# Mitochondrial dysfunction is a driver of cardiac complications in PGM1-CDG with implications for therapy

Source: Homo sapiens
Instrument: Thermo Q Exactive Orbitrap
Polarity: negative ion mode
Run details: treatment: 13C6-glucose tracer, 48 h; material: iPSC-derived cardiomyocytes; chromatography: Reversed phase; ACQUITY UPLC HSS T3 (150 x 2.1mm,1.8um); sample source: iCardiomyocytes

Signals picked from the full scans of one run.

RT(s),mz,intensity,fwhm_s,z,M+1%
993,100.934,6.1e6,6,-,-
994,119.035,4.2e6,2,-,-
995,270.135,1.9e6,53,1,14
995,130.944,1.3e7,4,-,-
995,141.017,1.3e7,4,-,-
995,132.924,3.8e6,77,-,-
995,116.921,3.6e6,85,-,-
995,198.114,1.7e6,72,-,-
997,130.944,1.4e7,5,-,-
998,100.934,6.2e6,4,-,-
1000,157.087,8.7e6,4,-,-
1000,133.014,5.4e6,38,-,-
1004,157.087,9.5e6,4,1,9
1004,155.072,9.1e6,16,-,-
1005,141.017,1.2e7,5,-,-
1005,133.014,5.1e6,5,-,-
1006,100.934,6.1e6,9,-,-
1006,187.098,4.0e6,76,1,10
1007,352.158,8.9e5,76,-,-
1007,141.017,1.0e7,2,-,-
1008,369.276,5.4e5,47,1,22
1011,133.014,4.6e6,4,-,-
1013,155.072,1.1e7,3,-,-
1013,100.934,6.1e6,7,-,-
1013,132.924,3.5e6,5,-,-
1014,130.944,1.4e7,40,-,-
1014,141.017,1.1e7,2,-,-
1015,133.014,5.1e6,6,-,-
1015,119.035,4.5e6,5,-,-
1015,132.924,3.6e6,15,-,-
1015,159.030,2.0e6,33,1,6
1017,205.036,1.2e6,21,-,-
1019,155.072,1.2e7,9,1,9
1019,119.035,4.4e6,12,-,-
1019,111.082,3.0e6,34,1,8
1019,192.067,2.6e6,16,1,11
1019,141.017,1.2e7,8,-,-
1019,160.106,5.2e6,35,1,7
1020,224.129,8.7e5,40,1,12
1021,288.181,2.1e6,101,-,-
1021,129.056,6.3e6,6,-,-
1022,100.934,6.1e6,6,-,-
1022,241.106,8.8e5,34,-,-
1024,133.014,4.6e6,6,-,-
1028,168.103,6.7e5,54,-,-
1029,119.035,4.5e6,8,-,-
1030,141.017,1.2e7,18,-,-
1030,100.934,6.1e6,5,-,-
1033,100.934,6.0e6,6,-,-
1034,258.135,6.7e5,71,-,-
1038,119.035,4.5e6,8,-,-
1038,133.014,4.3e6,15,-,-
1038,132.924,3.5e6,45,-,-
1038,145.087,9.6e6,8,-,-
1038,172.992,1.2e6,16,1,6
1042,143.108,2.9e6,72,-,-
1043,211.059,5.5e5,24,-,-
1046,141.017,1.1e7,9,-,-
1046,100.934,6.0e6,9,-,-
1046,119.035,4.7e6,5,-,-
1047,133.014,4.3e6,3,-,-
1050,100.934,5.8e6,6,-,-
1051,145.087,1.3e7,15,1,8
1053,133.014,4.6e6,11,-,-
1053,141.017,9.5e6,2,-,-
1054,144.067,3.3e6,33,1,6
1056,116.929,1.6e7,3,-,-
1057,165.020,1.7e6,22,-,-
1057,142.124,1.4e6,186,-,-
1057,289.068,1.3e6,19,1,11
1058,286.130,1.4e6,44,1,17
1058,481.978,1.3e6,29,-,-
1064,303.083,7.9e6,19,1,23
1064,305.090,5.3e6,18,-,-
1064,133.014,4.6e6,5,-,-
1064,307.097,3.9e6,18,-,-
1064,308.100,2.8e6,18,-,-
1064,306.093,2.6e6,18,-,-
1064,309.103,2.1e6,18,-,-
1064,193.027,1.9e6,6,-,-
1064,195.033,1.5e6,59,-,-
1064,403.009,1.2e6,17,1,23
1064,196.037,1.2e6,59,-,-
1064,285.073,1.1e6,18,1,18
1064,325.065,8.6e5,21,1,20
1064,311.110,8.0e5,18,-,-
1064,405.016,7.2e5,18,-,-
1064,287.079,6.6e5,18,-,-
1064,527.001,6.1e5,33,-,-
1064,407.022,6.0e5,16,-,-
1064,327.072,5.7e5,19,-,-
1064,289.086,5.4e5,17,-,-
1064,310.107,1.4e6,18,-,-
1064,194.030,1.0e6,59,-,-
1067,133.014,5.2e6,8,-,-
1068,87.045,1.6e7,2,-,-
1068,141.017,9.3e6,2,-,-
1070,193.027,1.7e6,5,-,-
1070,521.984,5.8e5,37,1,16
1071,487.979,6.8e5,36,-,-
